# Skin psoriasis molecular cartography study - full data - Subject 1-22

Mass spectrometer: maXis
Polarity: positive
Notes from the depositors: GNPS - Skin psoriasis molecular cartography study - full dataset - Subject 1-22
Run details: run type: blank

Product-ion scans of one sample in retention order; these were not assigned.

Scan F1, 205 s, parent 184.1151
184.1154 100
161.0985 56
179.1091 31
159.9692 19
93.0365 16
163.1117 15
95.0171 13
83.0853 12
107.0870 11
99.0439 8

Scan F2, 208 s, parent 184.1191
184.1161 100
161.0978 33
163.1152 10
145.1116 10
127.0933 8
93.0360 7
182.1452 7
163.0401 6
159.9650 6
162.1005 6
123.0425 5

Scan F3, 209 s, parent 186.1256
163.1123 100
181.1263 54
164.1172 45
127.0940 9
107.0495 8
177.0244 8
149.9872 8
179.9557 8
169.0884 6
145.0987 6
182.1268 6
179.1076 5
181.9490 4
117.0669 2

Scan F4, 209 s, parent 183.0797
161.0955 100
165.0936 56
99.0466 36
90.9494 33
161.9745 32
179.1082 23

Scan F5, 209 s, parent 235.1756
86.0957 100
179.0750 56
118.9998 48
217.1016 40

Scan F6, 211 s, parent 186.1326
163.1140 100
186.1298 96
181.1228 48
145.1046 10
182.1284 7
99.0646 6
167.1060 6
97.0357 5
107.0491 5
162.1001 5
127.0931 4
157.0555 4
146.9610 4
135.0793 4

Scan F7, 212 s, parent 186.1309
186.1298 100
163.1122 86
181.1272 68
164.1164 29
145.1041 21
162.0951 13
135.0829 12
117.9799 7

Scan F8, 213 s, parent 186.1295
163.1148 100
186.1294 33
181.1255 31
127.0941 10
125.0699 10
164.1269 9
89.9380 9
107.0524 9
98.9879 8
83.0804 8
162.1047 7
164.1070 7
163.0915 7
99.0613 7

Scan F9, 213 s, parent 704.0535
644.0106 100
645.0120 20
274.8678 14
241.9539 12
241.1393 11
413.0543 10
424.9510 10
674.0378 9
326.1865 8
644.5384 7
503.1444 7
627.7939 6
616.2178 5
702.4022 5

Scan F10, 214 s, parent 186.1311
163.1145 100
186.1299 38
181.1244 25
164.1182 10
145.1027 8
127.0947 7
128.1013 6
169.0864 4
79.0174 3
183.1192 3

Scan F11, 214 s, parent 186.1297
163.1135 100
186.1301 42
181.1244 32
107.0520 13
145.1059 10
111.1169 8
95.0159 6
182.1300 6
127.0883 5
125.0375 5
130.0253 4
99.9894 4

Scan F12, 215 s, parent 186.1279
186.1299 100
163.1111 59
181.1241 27
145.1057 17
180.1231 15
164.1113 11
163.0043 9
142.9668 8
89.0466 8
127.0958 8
107.0480 7
145.9254 7
163.9380 7
162.0937 7

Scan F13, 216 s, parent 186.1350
163.1145 100
186.1320 94
181.1265 22
183.1359 10
145.1008 9
127.0974 8
127.0455 8
128.0963 6
165.1136 6
162.0959 5
164.1102 4
116.0565 3

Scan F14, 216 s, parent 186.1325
163.1151 100
186.1315 84
181.1264 31
182.1213 13
145.1002 11
164.1151 11
93.0362 9
128.9542 8
162.1051 8
145.0531 6
128.1025 5
181.0126 4
83.0827 4
89.0434 4

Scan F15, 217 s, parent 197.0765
197.0758 100
190.9627 21
127.1145 15
179.0708 15

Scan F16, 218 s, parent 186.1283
163.1135 100
181.1250 22
145.1044 17
164.1198 14
181.9529 12
127.0954 11
100.0606 8
84.9616 7
93.0381 7
107.0509 6
125.0628 6
165.1151 6
162.0040 6
118.9862 4

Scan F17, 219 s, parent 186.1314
163.1125 100
186.1317 60
181.1247 44
145.1024 28
164.1176 26
127.0942 10
99.0623 9
79.0191 8
167.0136 5
177.0074 5
183.1959 2

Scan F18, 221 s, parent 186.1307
163.1151 100
186.1296 69
181.1246 34
164.1164 13
127.0937 9
77.0051 6
144.0047 5
107.0506 5
84.9660 5
79.0214 4
165.1214 4
100.0650 4
145.1073 4
181.9429 4

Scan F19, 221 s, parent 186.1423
163.1148 100
181.1251 45
145.1023 20
79.0224 11
164.1125 10
121.0679 9
89.0462 5
127.0930 5
184.1361 5
182.1274 5
99.0776 4
75.0256 4
159.9698 4
180.0238 4

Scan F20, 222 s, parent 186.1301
163.1140 100
186.1302 79
181.1241 47
164.1252 9
99.0622 8
128.0933 8
121.0672 8
164.1113 7
80.9973 6
107.0526 6
120.0457 5
95.0162 4
117.0752 3
163.9444 3

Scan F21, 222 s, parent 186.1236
163.1148 100
181.1245 54
79.0214 11
164.1189 10
182.1284 10
100.0630 7
169.0853 6
75.0320 6
145.1052 6
121.0717 5
94.0335 5
102.9690 5
103.0580 4
168.1084 4

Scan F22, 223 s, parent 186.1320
163.1143 100
186.1284 97
181.1268 50
127.0940 13
145.1058 13
164.1142 9
79.0163 8
165.1240 8
161.9758 7
180.9389 7
95.0139 6
104.0127 6
77.0052 6
125.0314 6

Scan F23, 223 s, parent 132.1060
86.0976 100
113.9620 35
87.1002 20

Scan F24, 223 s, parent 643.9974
541.0119 100
576.9124 79
346.0077 74
421.8414 71
544.8922 49
371.1481 48
298.8504 44
392.3770 41
412.8537 41
448.4706 27
598.0266 26

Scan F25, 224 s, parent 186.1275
163.1147 100
186.1295 99
181.1234 50
164.1186 11
146.1082 11
127.0948 9
145.1033 9
182.1245 8
93.0394 5
169.9736 5
153.0901 4
107.0512 4
81.0030 4
117.0748 3

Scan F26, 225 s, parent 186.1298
163.1152 100
186.1288 63
181.1252 25
145.1045 16
164.1147 15
182.1269 13
121.0705 7
99.0660 5
95.0126 5
127.0971 5
146.1043 3
147.0739 2

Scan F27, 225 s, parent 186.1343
163.1158 100
186.1306 71
181.1273 40
127.0967 9
164.1181 8
93.0347 7
89.0441 7
169.1603 6
117.0711 6
182.1309 5
145.1320 4
145.1138 4
178.0045 4
146.1068 3

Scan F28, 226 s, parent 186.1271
163.1150 100
181.1242 52
127.0927 32
145.1055 28
164.1189 17
182.1289 14
146.1037 13
168.1008 10
158.9908 7
117.0743 7
165.1170 7
181.9442 6
145.9321 6
165.0363 3

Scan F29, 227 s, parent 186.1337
163.1148 100
186.1310 99
181.1261 35
127.0917 20
164.1133 8
128.0913 8
145.1036 7
182.1272 7
120.9784 6
99.0621 6
163.0036 5
95.0165 5
163.9428 4
79.0205 4

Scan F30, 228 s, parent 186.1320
163.1146 100
186.1320 52
181.1240 30
127.0950 7
145.1017 7
182.1312 6
164.1199 5
128.0879 4
79.0210 4
107.0503 4
99.0565 3
160.0088 3
127.0715 2

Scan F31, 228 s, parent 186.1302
186.1292 100
163.1149 90
181.1224 36
164.1142 27
127.0952 23
145.1040 17
128.0916 9
163.9625 6
182.1333 6
181.1966 3

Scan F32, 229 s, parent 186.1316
186.1316 100
163.1151 88
127.0944 37
181.1232 29
164.1179 24
145.1146 9
181.9496 8
93.0339 6
75.0266 5
108.0536 4
182.1250 4
143.0919 3

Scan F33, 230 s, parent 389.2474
389.2527 100
115.9648 24
307.8706 22
263.1341 19
322.8995 15
99.0552 15
238.9764 15
352.8685 14
270.0701 14
349.9901 14
221.1918 13
248.9113 13
377.0244 13
341.8067 4

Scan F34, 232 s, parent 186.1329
163.1131 100
186.1294 86
181.1247 70
145.1036 12
127.0977 12
164.1238 12
121.0668 9
107.0547 7
103.0641 6
177.0108 5
97.0391 3
182.1150 3

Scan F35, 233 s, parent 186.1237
163.1158 100
181.1245 27
164.1171 11
79.0188 6
155.1094 4
121.0657 4
126.0432 4
101.0426 3
182.1236 3
107.0538 3
113.0253 3
127.0878 3
145.1057 2
163.9398 2

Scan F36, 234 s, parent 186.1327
163.1138 100
186.1304 67
164.1157 14
181.1250 10
121.0701 9
127.0911 8
135.0829 8
145.1055 7
84.9590 6
180.0164 5
113.0291 5
146.9450 4
111.0458 4
121.0979 4

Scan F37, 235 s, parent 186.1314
163.1153 100
186.1304 66
181.1259 29
145.1033 15
164.1198 14
107.0553 6
139.0781 5
181.9598 4
140.1468 4
99.0654 3
127.0953 3
145.0415 3
166.1142 3
97.9891 3

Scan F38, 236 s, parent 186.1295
163.1147 100
186.1311 76
181.1271 55
127.0944 20
182.1250 11
164.1138 9
145.1012 9
165.1169 8
168.1172 5
169.9730 5
117.0721 4
140.1022 4
163.0781 4
84.9587 3

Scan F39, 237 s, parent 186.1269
163.1146 100
186.1292 56
181.1253 35
145.1054 11
182.1277 10
107.0485 6
89.0448 5
164.1169 4
127.0942 3
122.0753 3
121.0668 3
101.9903 3

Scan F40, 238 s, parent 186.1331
163.1152 100
186.1297 87
181.1244 22
127.0951 11
145.1031 5
164.1201 5
183.1274 4
107.0542 4
93.0341 3
128.0929 3
124.0864 3
113.0269 3
99.0684 3
75.0255 2

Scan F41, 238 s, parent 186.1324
163.1145 100
186.1310 69
181.1261 55
164.1125 15
145.1054 10
127.0926 8
135.0824 6
97.9920 5
121.0665 5
89.0449 5
95.0152 3
161.0970 3
163.0753 3

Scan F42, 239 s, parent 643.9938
281.9006 100
471.0759 73
154.9981 68
444.9988 66
371.0530 63
379.2440 62
331.2320 61
499.0167 61
571.2092 61
422.2326 55
505.2350 54
594.0783 53
598.8630 45
496.8132 30

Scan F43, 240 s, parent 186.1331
163.1143 100
186.1310 66
181.1253 28
145.1044 10
164.1154 7
99.0648 6
182.1268 4
181.0970 3
180.0108 3
89.0427 2
107.0526 2
97.0463 2
117.0725 2
127.0917 2

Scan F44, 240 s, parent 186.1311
163.1149 100
186.1303 74
181.1238 39
145.1034 12
164.1151 10
127.0921 7
182.1268 4
93.0363 3
128.0948 3
146.1031 2
121.0658 2

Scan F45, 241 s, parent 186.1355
163.1143 100
186.1316 75
181.1243 45
164.1162 17
145.1050 7
182.1299 4
127.0917 3
143.0904 3
77.0054 3
95.0166 3
121.0678 3
107.0509 3
141.0555 3
111.0492 3

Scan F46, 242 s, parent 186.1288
163.1139 100
186.1301 55
181.1272 38
164.1148 17
145.1048 15
93.0392 9
128.0934 6
182.1225 5
162.8579 4
97.0457 4
125.0695 3
146.1007 3
183.1208 3
181.0185 3

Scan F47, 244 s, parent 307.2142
223.1233 100
121.0094 75
219.1252 75
115.0768 69
239.1117 63
171.0159 62
289.1947 60
265.1073 56
135.1373 26

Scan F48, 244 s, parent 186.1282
163.1147 100
186.1296 93
181.1250 37
145.1054 9
164.1164 9
93.0384 7
127.0955 5
103.0567 4
182.1243 3
163.9439 3
135.0913 3
99.0635 3
146.1068 2
163.0777 2

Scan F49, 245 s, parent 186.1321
163.1156 100
186.1318 80
181.1245 33
145.1079 14
164.1196 13
75.0273 9
127.0949 7
111.0821 5
182.1299 5
97.0491 4
163.1494 4
79.0209 4
183.1123 3
181.0928 2

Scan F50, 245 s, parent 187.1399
163.1139 100
181.1265 37
164.1112 15
145.1025 11
127.0955 8
182.1304 7
165.1142 7
129.0923 6
161.1028 5
183.1262 5
129.9437 5
79.0228 5
84.0889 4
153.9535 4

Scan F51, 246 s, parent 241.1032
241.1040 100
173.0006 19
86.0956 15
224.1001 10
180.0984 4

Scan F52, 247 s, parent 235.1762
86.0941 100
117.0540 38
188.1097 36
216.9659 25
157.0800 21
192.9457 20
205.2477 15
205.2201 8

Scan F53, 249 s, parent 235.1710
193.1140 100
193.9850 72
125.0279 61

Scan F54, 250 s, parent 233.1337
233.1301 100
179.0310 17
86.0926 17
129.0647 13
217.1064 11
99.9831 11
215.0376 10
177.0152 8
105.0660 7

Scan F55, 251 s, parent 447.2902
447.2881 100
303.1821 16
241.0075 15
360.0050 14
346.0193 14
428.3200 13
445.1479 13
261.0992 12
317.2294 12
150.0756 11
314.1756 11
394.9928 10
247.1527 10
159.0448 9

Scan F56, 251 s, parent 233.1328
233.1330 100
86.0982 27
117.0716 16
217.0977 15
203.0850 14
163.1292 13
191.0864 13
226.9801 12
178.0795 11
189.0697 11
105.0684 9
155.0840 8
91.0573 8
204.0917 8

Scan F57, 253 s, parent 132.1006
132.1034 100
113.0595 13
86.0951 5

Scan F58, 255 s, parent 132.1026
132.1020 100
86.0978 17
122.0203 10

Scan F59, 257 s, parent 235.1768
86.0948 100
111.0693 31
201.1126 26
192.9396 26
233.1621 24
218.1017 23
123.1227 19

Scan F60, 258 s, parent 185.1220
163.1149 100
145.1080 28
112.1133 27
181.1261 26
154.9545 23
130.9971 22
125.0363 21
107.0536 19
140.9962 19
135.9912 18
161.0998 17
164.1221 13
